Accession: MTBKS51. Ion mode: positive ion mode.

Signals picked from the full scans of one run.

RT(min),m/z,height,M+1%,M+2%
2.25,722.058,6.4e1,71,22
2.25,316.081,4.3e1,-,-
2.25,479.052,4.0e1,-,-
2.27,318.057,1.0e2,28,-
2.27,692.083,8.3e1,50,-
2.27,426.969,5.6e1,-,-
2.27,350.019,3.1e1,-,-
2.27,348.015,1.4e2,-,-
2.33,128.953,6.1e1,-,-
2.36,146.063,7.3e1,19,-
2.39,180.067,4.4e1,-,-
2.40,209.046,7.5e1,-,-
2.41,117.038,7.5e1,-,-
2.41,163.044,5.0e1,-,-
2.41,183.971,4.5e1,-,-
2.41,197.052,3.7e1,-,-
2.42,192.065,1.2e2,-,-
2.44,125.024,5.7e1,-,-
2.44,143.039,3.2e1,-,-
2.49,186.959,6.1e1,-,-
2.50,111.021,3.5e1,-,-
2.51,102.016,4.2e1,-,-
2.52,127.039,8.1e1,-,-
2.52,327.046,4.2e1,-,-
2.53,311.077,4.3e1,-,-
2.57,167.091,9.7e1,-,-
2.60,130.011,4.7e1,-,-
2.64,371.002,1.0e2,-,-
2.64,384.109,1.0e2,-,-
2.64,158.082,9.3e1,-,-
2.64,155.034,8.2e1,-,-
2.64,137.026,5.3e1,-,-
2.64,412.023,3.3e1,-,-
2.66,195.124,4.6e1,-,-
2.68,130.009,4.3e1,-,-
2.70,220.118,9.5e1,-,-
2.70,128.953,7.0e1,-,-
2.73,125.024,1.4e2,-,-
2.73,141.960,1.1e2,-,-
2.74,186.960,6.3e1,-,-
2.75,111.020,4.5e1,-,-
2.77,102.014,4.7e1,-,-
2.82,534.010,8.1e1,-,-
2.82,174.971,4.8e1,-,-
2.82,454.050,3.3e1,-,-
2.82,400.140,1.5e2,-,-
2.82,188.111,1.4e2,-,-
2.85,355.109,4.6e1,-,-
2.90,192.142,1.5e2,-,-
2.91,441.988,9.4e1,-,-
2.91,362.031,9.0e1,-,-
2.91,332.072,8.7e1,-,-
2.91,695.164,3.4e1,-,-
2.92,308.112,1.0e2,-,-
2.92,440.981,5.6e1,-,-
2.94,186.958,7.4e1,-,-
2.97,284.987,5.3e1,-,-
2.98,285.999,3.6e1,-,-
3.06,102.018,3.9e1,-,-
3.07,475.971,1.4e2,-,-
3.07,324.093,1.4e2,23,-
3.07,162.043,9.5e1,-,-
3.07,474.963,7.9e1,-,-
3.07,477.972,6.0e1,-,-
3.07,476.966,3.7e1,-,-
3.08,132.048,5.6e1,-,-
3.08,196.047,4.8e1,-,-
3.11,392.144,3.2e1,-,-
3.12,128.953,7.3e1,-,-
3.12,102.014,5.2e1,-,-
3.14,186.956,6.9e1,-,-
3.21,191.035,8.7e1,-,-
3.23,205.096,1.3e2,-,-
3.30,186.959,6.6e1,-,-
3.33,422.018,1.5e2,42,-
3.34,548.024,1.2e2,36,-
3.34,381.141,1.2e2,-,-
3.34,498.160,1.2e2,-,-
3.34,467.064,1.1e2,-,-
3.34,950.020,4.7e1,-,-
3.34,401.095,4.6e1,-,-
3.34,871.070,4.6e1,-,-
3.34,131.072,3.8e1,-,-
3.34,737.186,3.5e1,51,-
3.34,996.071,3.4e1,-,-
3.35,368.094,5.3e1,-,-
3.36,184.115,6.3e1,-,-
3.42,225.076,7.4e1,-,-
3.42,354.000,4.4e1,-,-
3.42,411.084,3.3e1,-,-
3.44,130.967,8.6e1,-,-
3.49,128.953,7.4e1,-,-
3.53,457.108,3.6e1,-,-
3.54,279.136,7.2e1,-,-
3.54,757.197,5.5e1,-,-
3.56,279.133,9.8e1,-,-
3.64,141.960,8.7e1,-,-
3.66,128.953,7.9e1,-,-
3.70,130.160,3.2e1,-,-
3.72,773.193,1.2e2,-,-
3.73,409.023,1.1e2,39,-
3.73,440.140,8.2e1,-,-
3.73,489.984,6.9e1,-,-
3.73,182.066,6.3e1,-,-
3.73,422.130,5.2e1,-,-
3.73,434.109,5.0e1,-,-
3.74,194.068,1.3e2,18,-
3.74,356.113,1.1e2,-,-
3.74,210.062,5.4e1,-,-
3.74,160.081,4.3e1,-,-
3.74,372.107,3.9e1,-,-
3.76,102.013,5.0e1,-,-
3.78,154.994,3.4e1,-,-
3.81,487.043,1.4e2,-,-
3.81,174.972,5.8e1,-,-
3.81,398.182,5.0e1,-,-
3.81,325.109,3.8e1,-,-
3.81,328.026,3.6e1,-,-
3.82,425.075,1.4e2,16,-
3.82,673.107,1.2e2,-,-
3.82,378.018,8.4e1,-,-
3.82,418.167,8.2e1,-,-
3.82,432.180,7.9e1,-,-
3.82,797.195,7.6e1,-,-
3.82,369.110,5.8e1,-,-
3.82,482.040,5.4e1,-,-
3.82,373.109,5.4e1,-,-
3.82,459.047,3.8e1,-,-
3.82,406.091,3.4e1,44,-
3.82,489.053,3.3e1,-,-
3.83,409.106,1.4e2,23,-
3.83,675.112,4.1e1,-,-
3.83,349.071,3.9e1,-,-
3.85,921.105,5.3e1,44,-
3.85,920.098,4.9e1,-,-
3.86,532.988,1.4e2,-,-
3.86,238.074,7.7e1,-,-
3.86,383.118,5.3e1,-,-
3.86,381.105,5.2e1,-,-
3.86,219.059,4.7e1,-,-
3.86,534.982,4.1e1,-,-
3.86,308.104,3.6e1,-,-
3.91,193.126,1.3e2,-,-
3.94,373.122,4.6e1,-,-
3.96,441.042,6.9e1,-,-
3.97,440.033,1.5e2,-,-
3.97,611.145,1.0e2,-,-
3.97,224.068,6.0e1,-,-
3.97,811.117,5.5e1,-,-
3.97,386.113,5.3e1,-,-
3.97,226.084,3.6e1,-,-
3.97,760.213,3.6e1,-,-
3.98,433.103,3.3e1,-,-
3.98,341.131,3.2e1,-,-
4.00,189.131,3.2e1,-,-
4.01,387.195,5.5e1,-,-
4.01,409.177,4.5e1,-,-
4.12,154.992,4.3e1,-,-
4.14,113.965,1.5e2,-,-
4.15,207.064,5.0e1,-,-
4.16,186.957,8.0e1,11,-
4.16,1343.310,5.6e1,96,-
4.16,154.986,4.1e1,-,-
4.18,193.050,7.8e1,-,-
4.19,162.096,3.4e1,-,-
4.24,433.106,1.2e2,-,-
4.25,648.061,4.8e1,49,-
4.26,340.154,5.4e1,-,-
4.26,127.039,3.7e1,-,-
4.26,377.049,3.5e1,-,-
4.26,231.047,3.3e1,-,-
4.27,417.069,3.7e1,-,-
4.30,154.987,4.3e1,-,-
4.34,235.555,6.7e1,-,-
4.38,520.321,3.7e1,-,-
4.40,443.287,9.9e1,31,-
4.45,423.047,8.2e1,-,-
4.45,130.066,6.5e1,-,-
4.45,208.082,5.2e1,-,-
4.48,111.981,3.5e1,-,-
4.49,102.014,5.4e1,-,-
4.51,154.991,3.5e1,-,-
4.55,440.104,7.5e1,-,-
4.55,225.148,6.4e1,-,-
4.57,111.983,3.2e1,-,-
4.59,632.071,6.7e1,-,-
4.59,674.097,5.4e1,-,-
4.60,528.045,5.6e1,42,-
4.60,172.132,3.4e1,-,-
4.61,141.961,9.1e1,-,-
4.63,182.977,3.7e1,-,-
4.64,172.135,3.7e1,-,-
4.69,219.103,4.1e1,-,-
4.69,182.980,3.4e1,-,-
4.70,783.275,5.8e1,44,-
4.73,516.145,4.3e1,-,-
4.74,207.067,3.8e1,-,-
4.76,159.966,3.2e1,-,-
4.78,441.128,8.9e1,-,-
4.78,355.115,7.0e1,-,-
4.78,325.104,3.5e1,-,-
4.80,111.982,3.4e1,-,-
4.81,186.957,8.6e1,-,-
4.82,128.953,8.8e1,-,-
4.82,102.013,3.9e1,-,-
4.85,438.029,3.6e1,-,-
4.86,350.006,1.2e2,-,-
4.86,367.012,4.4e1,-,-
4.87,1385.241,1.3e2,74,-
4.87,363.064,1.3e2,-,-
4.87,1414.201,1.2e2,-,-
4.87,1073.131,9.6e1,-,-
4.87,394.007,9.3e1,-,-
4.87,1059.113,9.2e1,-,-
4.87,719.087,9.1e1,-,-
4.87,413.007,7.6e1,-,-
4.87,512.198,7.5e1,-,-
4.87,355.061,7.2e1,-,-
4.87,1038.233,6.5e1,-,-
4.87,1419.203,5.6e1,-,-
4.87,503.114,5.5e1,-,-
4.87,589.102,4.8e1,-,-
4.87,700.618,4.3e1,-,-
4.87,1400.204,3.7e1,-,-
4.88,633.090,1.5e2,-,-
4.88,436.026,1.4e2,-,-
4.88,739.070,7.9e1,-,-
4.88,327.065,7.9e1,-,-
4.88,512.190,7.6e1,-,-
4.88,412.008,7.5e1,-,-
4.88,545.114,7.1e1,-,-
4.88,1060.136,7.1e1,-,-
4.88,733.067,6.6e1,-,-
4.88,1413.191,6.5e1,-,-
4.88,331.114,5.0e1,-,-
4.88,369.092,4.9e1,-,-
4.88,499.065,4.8e1,-,-
4.88,988.183,4.8e1,-,-
4.88,1228.123,4.6e1,-,-
4.88,1061.122,4.6e1,-,-
4.88,1019.189,4.3e1,-,-
4.88,888.042,4.3e1,-,-
4.88,547.131,4.2e1,-,-
4.88,664.115,3.8e1,-,-
4.88,252.070,3.6e1,-,-
4.88,602.059,3.5e1,-,-
4.88,776.082,3.3e1,-,-
4.88,1058.108,3.2e1,-,-
4.89,513.080,1.1e2,-,-
4.89,412.001,8.2e1,-,-
4.89,351.010,7.6e1,-,-
4.89,229.976,7.2e1,-,-
4.89,665.117,5.8e1,36,-
4.89,373.071,5.7e1,-,-
4.89,356.074,4.6e1,-,-
4.89,1072.137,3.2e1,-,-
4.90,813.133,1.4e2,41,38
4.90,439.997,4.5e1,-,-
4.90,147.046,4.4e1,-,-
4.90,464.212,6.9e1,-,-
4.91,450.191,1.4e2,26,-
4.91,257.103,6.7e1,-,-
4.91,457.103,5.6e1,-,-
4.91,472.059,4.1e1,-,-
4.94,251.184,5.3e1,-,-
4.96,698.174,1.3e2,-,-
4.96,1045.167,7.7e1,51,-
4.96,649.122,5.8e1,-,-
4.96,739.067,5.7e1,-,-
4.96,326.057,4.4e1,-,-
4.96,679.130,4.2e1,-,-
4.96,732.063,3.6e1,-,-
4.96,365.042,1.5e2,27,-
4.96,339.066,1.1e2,-,-
4.96,379.038,9.4e1,-,-
4.96,372.124,6.7e1,-,-
4.96,733.061,4.5e1,-,-
4.96,1128.060,3.4e1,-,-
4.97,379.033,8.4e1,-,-
4.97,393.996,7.1e1,-,-
4.98,154.990,3.7e1,-,-
5.05,341.139,4.1e1,-,-
5.06,341.131,5.2e1,-,-
5.07,182.191,1.2e2,14,-
5.10,335.053,4.1e1,-,-
5.12,559.188,4.6e1,-,-
5.12,154.990,4.9e1,-,-
5.14,182.976,3.5e1,-,-
5.18,238.092,6.5e1,-,-
5.19,518.022,1.0e2,-,-
5.19,124.113,8.0e1,-,-
5.19,408.104,7.8e1,-,-
5.19,400.141,7.2e1,-,-
5.20,188.112,8.4e1,-,-
5.20,520.015,5.3e1,-,-
5.20,204.089,5.0e1,-,-
5.20,420.055,4.1e1,-,-
5.21,143.040,3.6e1,-,-
5.25,112.017,3.7e1,-,-
5.26,149.045,7.2e1,-,-
5.26,472.151,3.1e1,-,-
5.34,111.982,3.4e1,-,-
5.38,102.015,5.3e1,-,-
5.40,502.162,4.3e1,-,-
5.41,207.069,4.1e1,-,-
5.42,559.167,4.2e1,-,-
5.44,111.979,3.2e1,-,-
5.45,154.987,4.4e1,-,-
5.45,159.966,3.3e1,-,-
5.45,154.991,4.9e1,-,-
5.45,143.041,3.3e1,-,-
5.50,112.017,4.1e1,-,-
5.55,102.013,4.9e1,-,-
5.59,102.015,4.1e1,-,-
5.61,111.983,3.7e1,-,-
5.68,112.015,3.9e1,10,-
5.69,202.126,9.0e1,-,-
5.69,130.009,8.0e1,-,-
5.72,207.157,3.7e1,-,-
5.72,592.158,3.5e1,-,-
5.72,143.039,3.4e1,-,-
5.74,207.067,4.5e1,-,-
5.76,809.298,6.6e1,53,-
5.77,309.223,5.0e1,-,-
5.82,154.989,4.9e1,-,-
5.84,182.984,3.3e1,-,-
5.85,102.015,5.4e1,-,-
5.89,252.107,1.2e2,-,-
5.89,502.072,3.9e1,-,-
5.89,548.029,3.6e1,36,-
5.90,202.126,1.4e2,-,-
5.90,138.128,1.0e2,12,-
5.90,218.105,8.1e1,18,-
5.90,875.266,4.1e1,-,-
5.90,516.056,3.7e1,-,-
5.91,414.154,9.1e1,22,-
5.91,422.117,8.3e1,-,-
5.91,434.064,4.7e1,-,-
5.91,536.032,3.4e1,-,-
5.93,534.034,6.6e1,-,-
5.96,635.255,9.7e1,40,8
5.98,143.041,3.4e1,-,-
5.99,111.982,4.4e1,-,-
6.00,325.106,3.5e1,-,-
6.02,171.997,3.2e1,-,-
6.22,154.990,4.9e1,-,-
6.22,111.987,3.9e1,-,-
6.26,111.983,4.5e1,-,-
6.31,182.976,3.7e1,-,-
6.31,169.979,3.1e1,-,-
6.32,171.995,3.4e1,-,-
6.32,543.196,8.7e1,31,-
6.33,525.190,7.7e1,26,-
6.33,596.107,3.4e1,-,-
6.38,342.257,3.3e1,-,-
6.42,111.983,4.2e1,-,-
6.44,154.989,5.6e1,-,-
6.45,342.262,3.2e1,-,-
6.46,559.187,3.3e1,-,-
6.49,141.960,9.2e1,-,-
6.49,102.015,5.8e1,-,-
6.49,169.980,3.4e1,-,-
6.52,171.995,3.2e1,-,-
6.61,111.986,4.1e1,-,-
6.61,143.041,3.3e1,-,-
6.62,154.991,5.5e1,-,-
6.66,111.982,4.2e1,-,-
6.76,111.986,3.2e1,-,-
6.78,159.968,3.6e1,-,-
6.81,169.979,3.8e1,-,-
6.82,182.976,4.9e1,-,-
6.82,158.004,1.3e2,-,-
6.91,111.985,4.8e1,-,-
7.04,186.958,1.1e2,-,-
7.05,143.042,3.7e1,-,-
7.10,156.969,3.4e1,-,-
7.13,163.041,3.3e1,-,-
7.13,115.966,3.1e1,-,-
7.14,154.989,5.0e1,-,-
7.16,159.968,3.5e1,-,-
7.17,186.956,9.4e1,-,-
7.18,111.982,4.5e1,-,-
7.23,182.984,3.4e1,-,-
7.25,130.968,1.3e2,7,-
7.26,154.988,6.0e1,-,-
7.29,182.975,3.6e1,-,-
7.31,159.969,3.4e1,-,-
7.32,226.181,5.8e1,-,-
7.37,226.180,3.7e1,-,-
7.40,154.992,5.9e1,-,-
7.43,186.958,1.1e2,9,-
7.48,159.965,3.2e1,-,-
7.49,156.971,3.5e1,-,-
7.53,284.959,4.1e1,-,-
7.54,286.954,3.4e1,-,-
7.55,171.994,3.3e1,-,-
7.57,159.968,3.3e1,-,-
7.60,102.013,4.6e1,-,-
7.63,100.510,3.5e1,-,-
7.64,154.993,4.9e1,-,-
